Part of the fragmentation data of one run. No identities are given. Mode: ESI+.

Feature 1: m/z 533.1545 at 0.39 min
Product m/z | RA
:-: | :-:
381.0693 | 5
363.0992 | 7
363.0559 | 5
362.0960 | 100
353.0915 | 47
344.0856 | 10
323.0807 | 4
321.0491 | 18
281.0689 | 24
279.0382 | 12
272.0655 | 43
263.0605 | 23
261.0286 | 9
242.0544 | 7
200.0447 | 17
191.0385 | 35
182.0329 | 20
170.0347 | 4

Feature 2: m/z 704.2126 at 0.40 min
Product m/z | RA
:-: | :-:
366.1083 | 6
365.1050 | 100
362.0967 | 23
353.0904 | 4
325.1125 | 5
163.0601 | 12
145.0492 | 4

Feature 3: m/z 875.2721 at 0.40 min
Product m/z | RA
:-: | :-:
533.6552 | 6
533.1537 | 11
363.0998 | 7
362.0963 | 100
353.0902 | 4

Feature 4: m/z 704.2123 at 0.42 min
Product m/z | RA
:-: | :-:
366.1080 | 7
365.1051 | 100
362.0963 | 25
353.0900 | 4
325.1130 | 6
163.0604 | 13
145.0498 | 5

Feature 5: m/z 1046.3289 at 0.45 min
Product m/z | RA
:-: | :-:
534.1570 | 4
533.6553 | 19
533.1541 | 43
365.1049 | 17
363.0993 | 9
362.0958 | 100
343.1227 | 3
325.1131 | 6
163.0608 | 6

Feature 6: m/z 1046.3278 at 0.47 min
Product m/z | RA
:-: | :-:
534.1568 | 6
533.6536 | 17
533.1560 | 36
365.1039 | 18
363.0966 | 7
362.0963 | 100
343.1216 | 4
325.1108 | 7
163.0606 | 4

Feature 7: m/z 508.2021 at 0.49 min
Product m/z | RA
:-: | :-:
365.1060 | 15
167.0891 | 7
166.0866 | 60
149.0593 | 6
121.0825 | 8
120.0813 | 100

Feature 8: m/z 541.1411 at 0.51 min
Product m/z | RA
:-: | :-:
398.0443 | 14
397.0379 | 39
379.0355 | 30
361.0743 | 10
352.0797 | 12
350.0255 | 10
338.0209 | 9
337.0205 | 18
295.0063 | 30
279.0496 | 14
278.9977 | 16
278.0029 | 9
277.0018 | 100
271.0453 | 17
234.9872 | 15
228.9766 | 9
198.9688 | 27
163.0576 | 14

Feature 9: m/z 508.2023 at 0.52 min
Product m/z | RA
:-: | :-:
365.1064 | 15
167.0902 | 6
166.0858 | 64
149.0605 | 8
131.0499 | 5
121.0837 | 6
120.0812 | 100

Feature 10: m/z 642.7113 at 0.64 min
Product m/z | RA
:-: | :-:
602.0208 | 5
481.1338 | 3
405.0533 | 3
365.1021 | 4
364.0945 | 5
363.0960 | 11
362.0963 | 100
354.1009 | 4
353.0900 | 26
344.0873 | 5
281.0702 | 17
272.1147 | 3
272.0605 | 14
263.0612 | 21
188.0133 | 3
163.0587 | 4
145.0509 | 3

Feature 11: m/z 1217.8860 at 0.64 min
Product m/z | RA
:-: | :-:
876.3008 | 4
705.2056 | 4
704.7161 | 7
704.2180 | 8
534.6660 | 4
534.1567 | 11
533.6585 | 30
533.1537 | 74
513.2058 | 4
387.0937 | 4
366.1183 | 3
365.1030 | 27
363.0983 | 14
362.0980 | 100
343.1201 | 8
325.1074 | 5
204.0837 | 4
163.0607 | 5

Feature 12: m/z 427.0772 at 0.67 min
Product m/z | RA
:-: | :-:
297.0485 | 9
293.0711 | 10
280.0488 | 19
279.0373 | 90
262.0372 | 12
261.0293 | 100
237.0289 | 12
219.0164 | 15
216.0128 | 9
207.0198 | 20
201.0090 | 13
185.0161 | 14
178.0189 | 9
177.0063 | 16
170.9957 | 10
143.0046 | 15
124.9906 | 16
116.9857 | 13

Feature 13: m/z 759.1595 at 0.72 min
Product m/z | RA
:-: | :-:
604.1463 | 8
603.1489 | 43
561.5872 | 8
485.1000 | 7
484.1030 | 19
483.1018 | 96
437.0538 | 24
436.0611 | 15
435.0552 | 43
419.0405 | 32
417.0448 | 26
365.1145 | 10
362.0919 | 11
340.0071 | 7
321.0481 | 100
291.0407 | 7
279.0370 | 52
261.0247 | 24

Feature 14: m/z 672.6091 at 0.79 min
Product m/z | RA
:-: | :-:
622.0341 | 34
518.2148 | 11
483.0983 | 13
365.0972 | 10
363.0952 | 10
362.0946 | 95
355.0182 | 9
353.0907 | 100
344.0802 | 13
281.0761 | 40
280.0378 | 11
279.0398 | 26
272.0658 | 46
263.0569 | 14
200.0433 | 29
191.0402 | 31
182.0329 | 11
145.0507 | 14

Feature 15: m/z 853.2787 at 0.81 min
Product m/z | RA
:-: | :-:
579.8016 | 5
549.0833 | 5
512.1682 | 26
511.1615 | 100
511.1161 | 5
483.0819 | 6
436.1226 | 5
435.0605 | 6
427.1096 | 5
374.0981 | 5
366.1251 | 7
365.1004 | 16
337.1147 | 6
295.0157 | 8
249.0529 | 5
230.0575 | 5
204.0862 | 8
163.0645 | 5

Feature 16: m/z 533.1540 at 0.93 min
Product m/z | RA
:-: | :-:
381.0670 | 16
365.0973 | 12
363.1007 | 12
363.0518 | 9
362.0986 | 100
353.0946 | 43
344.0856 | 21
321.0479 | 16
281.0692 | 12
279.0354 | 18
272.0638 | 83
263.0590 | 59
261.0263 | 63
200.0457 | 50
191.1345 | 13
191.0397 | 26
161.0282 | 14
97.0305 | 10

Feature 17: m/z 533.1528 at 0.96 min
Product m/z | RA
:-: | :-:
381.0635 | 6
363.0968 | 10
362.0935 | 100
353.0899 | 32
332.0838 | 13
321.0479 | 21
302.0710 | 8
281.0688 | 16
279.0422 | 14
272.0674 | 40
264.0059 | 6
263.0588 | 29
261.0324 | 15
245.0891 | 6
242.0546 | 6
200.0451 | 14
191.0389 | 39
98.9744 | 6

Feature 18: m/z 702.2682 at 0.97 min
Product m/z | RA
:-: | :-:
644.9958 | 4
644.0389 | 6
537.6841 | 5
452.9869 | 5
414.9426 | 4
408.0086 | 5
365.1084 | 36
363.1026 | 18
362.0973 | 100
353.0922 | 25
343.1134 | 5
325.1111 | 19
282.0826 | 6
281.0730 | 12
242.0501 | 5
163.0588 | 33
145.0478 | 19
91.0396 | 5

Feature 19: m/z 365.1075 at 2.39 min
Product m/z | RA
:-: | :-:
365.1067 | 100
306.9775 | 6
305.0877 | 11
257.9753 | 8
253.9498 | 10
250.9724 | 6
223.0442 | 7
210.9641 | 11
203.0619 | 6
167.0157 | 7
164.9814 | 6
158.9337 | 9
153.0553 | 7
149.0170 | 12
144.0240 | 7

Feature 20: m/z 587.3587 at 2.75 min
Product m/z | RA
:-: | :-:
587.3556 | 100
570.3440 | 21
569.3450 | 18
456.3160 | 37
442.2615 | 14
441.2617 | 13
329.1704 | 36
328.1703 | 93
311.2102 | 19
310.2133 | 23
260.1948 | 81
242.1859 | 16
229.0987 | 22
201.1048 | 38
197.1289 | 39
169.1315 | 17
147.1150 | 19
130.0852 | 20

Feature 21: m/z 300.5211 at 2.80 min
Product m/z | RA
:-: | :-:
285.2051 | 22
260.1989 | 9
226.1599 | 4
215.1321 | 6
214.1310 | 46
198.1055 | 10
197.1028 | 100
185.1701 | 3
180.0757 | 8
172.1102 | 5
169.1344 | 12
155.0812 | 8
147.1157 | 4
138.0557 | 4
130.0880 | 4
129.1035 | 7
115.0886 | 6
84.0846 | 4

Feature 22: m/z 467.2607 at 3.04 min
Product m/z | RA
:-: | :-:
449.2379 | 25
448.2318 | 70
420.2390 | 34
405.2212 | 37
379.1733 | 36
351.2054 | 50
334.1897 | 35
270.1193 | 25
265.1295 | 23
252.1088 | 100
250.1573 | 43
237.1405 | 31
235.0843 | 24
205.1189 | 23
197.1297 | 27
183.1484 | 47
159.1134 | 51
110.0710 | 72

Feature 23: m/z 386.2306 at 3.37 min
Product m/z | RA
:-: | :-:
357.2427 | 6
356.2389 | 27
314.1974 | 6
313.1984 | 40
312.2154 | 13
311.1765 | 6
296.1702 | 11
286.2029 | 7
285.2031 | 57
268.1797 | 7
215.1330 | 9
214.1289 | 82
198.1064 | 12
197.1042 | 100
172.1104 | 7
169.1325 | 7
140.0832 | 5
132.1054 | 8

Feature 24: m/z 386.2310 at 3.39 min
Product m/z | RA
:-: | :-:
357.2422 | 11
356.2387 | 41
313.1985 | 46
312.2165 | 22
296.1715 | 10
286.1992 | 7
285.2049 | 38
268.1765 | 7
215.1261 | 7
214.1309 | 87
203.1264 | 8
198.1044 | 18
197.1048 | 100
172.1108 | 15
155.0807 | 8
140.0793 | 9
138.0659 | 10
104.0547 | 9

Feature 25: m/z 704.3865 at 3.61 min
Product m/z | RA
:-: | :-:
543.2758 | 35
542.2717 | 100
448.2317 | 24
420.2290 | 16
379.2089 | 54
365.2050 | 17
361.1976 | 23
320.1660 | 29
282.1808 | 19
280.1656 | 19
266.1248 | 56
252.1092 | 29
230.1136 | 18
211.1438 | 25
205.1187 | 24
183.1488 | 34
155.0920 | 19
110.0723 | 30

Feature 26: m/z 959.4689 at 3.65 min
Product m/z | RA
:-: | :-:
859.4083 | 6
858.9108 | 10
831.8788 | 10
830.8748 | 6
825.9396 | 6
788.1213 | 7
765.3442 | 6
672.6326 | 9
614.9440 | 9
561.4171 | 6
385.2524 | 10
288.1854 | 9
287.1837 | 15
286.1756 | 100
211.1448 | 36
183.1485 | 58
171.1183 | 6
143.0796 | 6

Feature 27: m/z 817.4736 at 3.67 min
Product m/z | RA
:-: | :-:
759.4062 | 24
712.8945 | 15
711.8981 | 48
711.3985 | 48
660.3434 | 40
607.3407 | 26
606.8366 | 42
606.3309 | 100
552.3175 | 14
453.2473 | 41
383.2135 | 19
354.1757 | 29
310.2117 | 51
226.1181 | 54
213.1631 | 45
211.1438 | 40
185.1644 | 31
183.1498 | 58

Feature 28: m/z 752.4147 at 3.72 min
Product m/z | RA
:-: | :-:
711.3668 | 39
711.0324 | 33
679.4123 | 38
600.2675 | 39
480.3178 | 69
367.2338 | 91
340.1879 | 49
339.2352 | 32
268.1649 | 96
227.1053 | 59
226.1177 | 100
204.1348 | 30
200.1035 | 29
198.1245 | 53
169.1337 | 28
169.0978 | 69
129.1021 | 38
115.0878 | 36

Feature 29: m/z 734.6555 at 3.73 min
Product m/z | RA
:-: | :-:
679.4089 | 25
608.3829 | 24
480.3209 | 43
478.2646 | 21
468.2425 | 19
379.2033 | 20
367.2332 | 70
340.1902 | 39
339.2393 | 24
268.1655 | 86
227.1044 | 75
226.1546 | 26
226.1188 | 100
200.1036 | 24
198.1254 | 38
183.0781 | 27
169.0987 | 55
115.0880 | 36

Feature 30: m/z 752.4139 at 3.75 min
Product m/z | RA
:-: | :-:
566.3237 | 20
480.3181 | 68
422.2374 | 19
368.2361 | 22
368.1907 | 18
367.2347 | 63
340.1885 | 29
339.2371 | 37
268.1655 | 100
227.1005 | 41
226.1175 | 76
204.1337 | 24
200.1052 | 28
199.1054 | 21
198.1232 | 31
183.0776 | 24
169.0964 | 47
129.1021 | 32

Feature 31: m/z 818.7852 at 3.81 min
Product m/z | RA
:-: | :-:
752.7258 | 18
752.4003 | 15
715.0373 | 23
650.0020 | 15
649.6831 | 20
296.1898 | 17
227.1035 | 20
226.1501 | 15
226.1173 | 62
213.1255 | 16
200.1460 | 13
199.1454 | 100
198.1221 | 15
197.1277 | 20
171.1489 | 50
169.1338 | 23
136.0808 | 14
115.0883 | 16

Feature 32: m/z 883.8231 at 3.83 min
Product m/z | RA
:-: | :-:
862.4772 | 71
729.4059 | 70
689.3765 | 61
589.3195 | 68
572.3315 | 100
448.2294 | 64
426.2304 | 51
298.1753 | 60
282.1794 | 64
280.1654 | 100
230.1142 | 81
227.1777 | 96
211.1469 | 58
205.1178 | 83
183.1479 | 68
169.1329 | 85
136.0748 | 65
110.0723 | 65

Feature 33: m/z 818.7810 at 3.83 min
Product m/z | RA
:-: | :-:
753.0649 | 17
752.7371 | 17
714.7192 | 23
649.6702 | 22
649.3369 | 40
340.1851 | 17
312.2283 | 36
310.2150 | 19
227.1083 | 19
226.1172 | 94
211.1466 | 23
199.1438 | 100
198.1241 | 29
197.1270 | 17
183.1482 | 24
171.1516 | 50
169.1318 | 41
136.0759 | 49

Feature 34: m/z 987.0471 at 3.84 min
Product m/z | RA
:-: | :-:
987.0410 | 68
979.5515 | 17
979.0414 | 18
978.0461 | 18
867.4897 | 15
862.4706 | 22
785.4449 | 19
448.2252 | 20
426.2405 | 16
416.2569 | 15
405.2126 | 65
387.2048 | 18
298.1786 | 23
261.1195 | 16
242.1487 | 100
214.1549 | 58
197.1270 | 18
136.0795 | 25

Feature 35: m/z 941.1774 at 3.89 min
Product m/z | RA
:-: | :-:
875.1399 | 26
874.8214 | 31
679.4132 | 35
566.3233 | 35
480.3171 | 62
468.2606 | 24
467.2609 | 35
368.2328 | 28
368.1932 | 46
367.2312 | 67
340.1883 | 25
268.1640 | 100
227.1100 | 21
226.1189 | 60
200.1030 | 41
183.0771 | 23
169.1311 | 22
169.0968 | 54

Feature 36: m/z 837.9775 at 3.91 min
Product m/z | RA
:-: | :-:
837.9774 | 27
739.4106 | 21
683.3704 | 22
682.8690 | 21
682.3679 | 57
585.3058 | 27
584.8075 | 39
584.3074 | 60
312.2277 | 38
244.1699 | 18
227.1075 | 24
226.1171 | 75
200.1481 | 20
199.1447 | 100
198.1239 | 23
197.1291 | 28
171.1492 | 74
169.1349 | 33

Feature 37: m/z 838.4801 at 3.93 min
Product m/z | RA
:-: | :-:
739.4073 | 20
738.8965 | 16
682.8775 | 15
682.3599 | 25
585.3177 | 15
584.8233 | 20
584.3067 | 38
422.2329 | 14
409.2745 | 15
312.2302 | 23
310.2226 | 13
244.1649 | 29
226.1228 | 48
199.1432 | 100
198.1226 | 16
171.1500 | 34
169.1319 | 14
115.0848 | 16

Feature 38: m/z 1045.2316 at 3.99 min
Product m/z | RA
:-: | :-:
863.4700 | 30
862.4753 | 52
785.4505 | 34
784.9404 | 35
691.3533 | 30
644.8397 | 36
598.3159 | 29
485.2370 | 85
426.2369 | 59
372.1531 | 100
298.1759 | 32
280.1659 | 49
243.1082 | 99
205.1183 | 40
197.1284 | 33
169.1323 | 28
136.0768 | 40
132.0768 | 29

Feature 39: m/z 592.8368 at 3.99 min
Product m/z | RA
:-: | :-:
582.3609 | 65
507.2247 | 45
484.7885 | 31
444.2337 | 62
416.2461 | 31
339.2028 | 30
328.1718 | 28
244.1651 | 61
227.1181 | 30
226.1205 | 100
217.1348 | 66
199.1103 | 35
197.1039 | 34
185.0932 | 30
171.1105 | 29
147.1122 | 29
129.1013 | 30
120.0800 | 46

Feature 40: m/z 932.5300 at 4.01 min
Product m/z | RA
:-: | :-:
932.5306 | 73
926.8625 | 48
926.1940 | 41
858.4869 | 40
661.3494 | 60
660.3499 | 92
622.3490 | 48
606.8300 | 100
606.3352 | 81
508.2533 | 45
453.2451 | 46
438.3096 | 49
354.1745 | 47
226.1546 | 98
226.1199 | 58
198.1217 | 42
183.1490 | 46
159.0921 | 72

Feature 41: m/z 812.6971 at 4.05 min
Product m/z | RA
:-: | :-:
729.4039 | 90
691.3597 | 38
485.2324 | 50
448.2291 | 57
426.2332 | 42
356.1926 | 64
298.1776 | 36
280.1642 | 73
253.1116 | 36
252.1095 | 42
243.1090 | 43
230.1165 | 48
228.1356 | 51
205.1181 | 100
183.1495 | 66
183.1153 | 40
169.1335 | 58
136.0752 | 50

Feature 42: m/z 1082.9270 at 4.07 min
Product m/z | RA
:-: | :-:
1052.0638 | 50
863.4711 | 51
862.4796 | 97
839.4558 | 57
785.4497 | 61
784.9371 | 81
729.4041 | 62
666.3662 | 56
598.3199 | 72
485.2363 | 100
448.2295 | 58
426.2357 | 88
298.1756 | 74
258.1085 | 49
243.1082 | 55
228.1312 | 47
183.1498 | 54
169.1334 | 56

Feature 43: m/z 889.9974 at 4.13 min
Product m/z | RA
:-: | :-:
776.4698 | 17
776.4108 | 13
750.4506 | 18
711.3690 | 18
677.3984 | 12
578.3357 | 14
509.3125 | 13
480.3164 | 14
410.2374 | 24
341.2172 | 64
282.1804 | 16
228.1336 | 90
227.0999 | 15
226.1168 | 34
211.1422 | 11
200.1399 | 100
197.1267 | 11
169.1368 | 11

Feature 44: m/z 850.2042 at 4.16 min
Product m/z | RA
:-: | :-:
598.3199 | 14
485.2413 | 26
448.2318 | 24
372.1495 | 36
358.2481 | 19
355.1266 | 17
341.2182 | 19
298.1787 | 16
252.1061 | 16
243.1094 | 41
227.1746 | 42
226.0847 | 19
211.1443 | 33
199.1807 | 100
183.1499 | 39
132.0767 | 19
110.0734 | 40
86.0986 | 24

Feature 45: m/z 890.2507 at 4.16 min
Product m/z | RA
:-: | :-:
776.4457 | 19
410.2346 | 24
367.2398 | 26
342.2199 | 14
341.2171 | 43
340.1868 | 20
299.2072 | 15
282.1767 | 16
228.1343 | 69
227.1029 | 37
226.1188 | 43
204.1336 | 15
201.1384 | 18
200.1402 | 100
198.1256 | 21
197.1283 | 13
169.1341 | 38
169.0987 | 21

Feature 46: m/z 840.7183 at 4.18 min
Product m/z | RA
:-: | :-:
729.4045 | 45
598.3178 | 59
448.2252 | 59
426.2361 | 41
365.2021 | 39
282.1817 | 44
280.1660 | 100
252.1107 | 39
243.1103 | 46
227.1740 | 60
211.1456 | 71
205.1198 | 61
199.1808 | 81
197.1274 | 48
183.1496 | 77
169.1337 | 47
136.0768 | 39
110.0721 | 42

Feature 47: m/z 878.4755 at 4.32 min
Product m/z | RA
:-: | :-:
598.3146 | 15
485.2370 | 15
468.2025 | 14
448.2267 | 23
415.2566 | 14
356.1899 | 14
340.2592 | 17
258.1086 | 12
243.1137 | 13
228.1355 | 13
227.1761 | 90
211.1434 | 22
205.1224 | 12
200.1834 | 16
199.1805 | 100
183.1488 | 19
110.0718 | 22
86.0955 | 14

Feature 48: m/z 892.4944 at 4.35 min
Product m/z | RA
:-: | :-:
862.4698 | 26
730.4262 | 23
729.3983 | 32
616.3551 | 27
448.2259 | 33
372.1482 | 30
299.2166 | 23
298.2117 | 100
298.1743 | 24
282.1790 | 24
280.1656 | 24
211.1421 | 35
185.1278 | 96
183.1510 | 31
169.1373 | 32
157.1327 | 65
136.0769 | 26
110.0721 | 39

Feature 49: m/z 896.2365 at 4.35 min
Product m/z | RA
:-: | :-:
885.9608 | 17
729.4155 | 20
581.3139 | 22
448.2279 | 22
415.2522 | 17
372.1510 | 20
356.2016 | 17
356.1232 | 17
298.2136 | 94
282.1754 | 17
228.1356 | 17
227.1739 | 29
199.1813 | 17
186.1322 | 28
185.1280 | 100
183.1477 | 30
157.1334 | 67
136.0794 | 23

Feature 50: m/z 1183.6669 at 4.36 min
Product m/z | RA
:-: | :-:
1181.9958 | 15
1144.6542 | 36
1143.6530 | 46
988.0487 | 20
863.4714 | 19
862.4781 | 31
785.9465 | 20
785.4443 | 22
784.9449 | 19
782.4399 | 16
729.4022 | 15
666.3535 | 17
426.2326 | 19
411.2965 | 25
299.2146 | 15
298.2120 | 100
197.1293 | 15
185.1273 | 65

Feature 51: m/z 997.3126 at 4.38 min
Product m/z | RA
:-: | :-:
826.4731 | 40
801.9717 | 28
801.4773 | 36
751.9388 | 28
713.3982 | 45
566.3270 | 37
480.3195 | 33
453.2469 | 45
452.2075 | 28
410.2349 | 46
367.2321 | 88
340.1687 | 33
339.2369 | 26
268.1625 | 96
226.1178 | 100
197.1306 | 32
169.1310 | 36
169.0969 | 79

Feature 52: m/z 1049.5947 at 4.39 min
Product m/z | RA
:-: | :-:
933.5092 | 60
862.4773 | 100
729.4030 | 86
722.4265 | 60
717.4126 | 57
572.3304 | 89
426.2371 | 89
418.2609 | 67
362.2151 | 56
361.7176 | 76
327.2113 | 65
298.1744 | 76
282.1806 | 68
280.1669 | 84
230.1146 | 73
211.1426 | 57
197.1274 | 88
169.1335 | 68

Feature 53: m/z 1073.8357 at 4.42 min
Product m/z | RA
:-: | :-:
933.5086 | 36
862.4784 | 82
829.4844 | 35
785.4482 | 39
729.4048 | 75
572.8340 | 38
572.3314 | 60
448.2335 | 36
426.2350 | 100
415.2539 | 36
408.2254 | 48
280.1665 | 91
230.1165 | 49
205.1196 | 41
197.1298 | 90
183.1497 | 47
169.1335 | 49
136.0768 | 45

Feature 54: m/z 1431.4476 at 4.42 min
Product m/z | RA
:-: | :-:
1431.4485 | 43
1425.7860 | 17
1420.1193 | 16
1419.7885 | 25
1419.4554 | 42
1419.1205 | 21
1360.4255 | 29
1360.1008 | 18
1359.7487 | 61
1359.4252 | 100
1359.0872 | 73
1358.7573 | 21
1349.7432 | 27
1349.4291 | 26
1349.0582 | 21
862.4627 | 18
404.2150 | 18
216.1296 | 15

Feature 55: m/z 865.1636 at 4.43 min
Product m/z | RA
:-: | :-:
677.4008 | 38
622.3942 | 28
603.3146 | 26
600.2615 | 26
584.3035 | 31
578.3328 | 29
422.2361 | 26
410.2376 | 40
341.2194 | 47
340.1813 | 35
282.1799 | 33
268.1641 | 30
228.1350 | 100
226.1155 | 63
211.1447 | 40
200.1381 | 61
183.1488 | 30
169.1328 | 29

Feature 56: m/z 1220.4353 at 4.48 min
Product m/z | RA
:-: | :-:
1145.6619 | 24
1144.6528 | 45
1143.6592 | 100
863.4854 | 29
862.4815 | 44
785.4362 | 30
784.9330 | 53
703.9051 | 23
604.8365 | 38
604.3347 | 31
572.3303 | 36
448.2263 | 23
426.2378 | 51
298.1773 | 23
261.1257 | 28
233.1254 | 30
199.1414 | 24
171.1480 | 49

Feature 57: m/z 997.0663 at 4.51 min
Product m/z | RA
:-: | :-:
862.4803 | 41
729.4028 | 41
721.4624 | 40
608.3727 | 38
603.3472 | 36
572.3271 | 37
509.3055 | 39
495.2906 | 45
426.2336 | 44
424.2532 | 40
396.2237 | 38
325.1880 | 47
298.1773 | 41
280.1654 | 73
211.1443 | 42
205.1172 | 56
197.1295 | 100
169.1326 | 72

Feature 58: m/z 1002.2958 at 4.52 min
Product m/z | RA
:-: | :-:
1002.2907 | 52
998.3094 | 47
998.0481 | 36
862.4857 | 30
721.4601 | 25
660.8790 | 25
603.3516 | 24
509.3092 | 33
495.2886 | 29
424.2520 | 27
396.2191 | 40
379.1771 | 29
325.1841 | 43
298.1763 | 29
205.1189 | 39
197.1293 | 100
183.1483 | 35
169.1340 | 53

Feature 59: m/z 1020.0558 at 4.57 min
Product m/z | RA
:-: | :-:
977.7783 | 25
862.4796 | 25
729.3985 | 27
622.3944 | 33
572.8312 | 20
509.3068 | 44
397.2256 | 21
396.2252 | 64
325.1869 | 100
268.1656 | 23
211.1422 | 21
205.1178 | 39
197.1280 | 49
183.1501 | 30
171.1112 | 27
169.1330 | 87
143.1159 | 34
110.0717 | 20

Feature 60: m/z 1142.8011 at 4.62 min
Product m/z | RA
:-: | :-:
873.5512 | 45
862.4701 | 48
711.3871 | 46
693.3690 | 53
676.3436 | 43
577.2752 | 44
552.3147 | 67
508.2571 | 81
480.2565 | 53
453.2449 | 76
415.2591 | 51
354.1782 | 97
339.2009 | 54
226.1564 | 60
226.1168 | 100
211.1433 | 60
183.1491 | 83
159.0930 | 61

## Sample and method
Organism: Homo sapiens
Instrument: maXis
Clinical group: healthy
Extract: methanol-water (4:1)
Material: breast milk
Method: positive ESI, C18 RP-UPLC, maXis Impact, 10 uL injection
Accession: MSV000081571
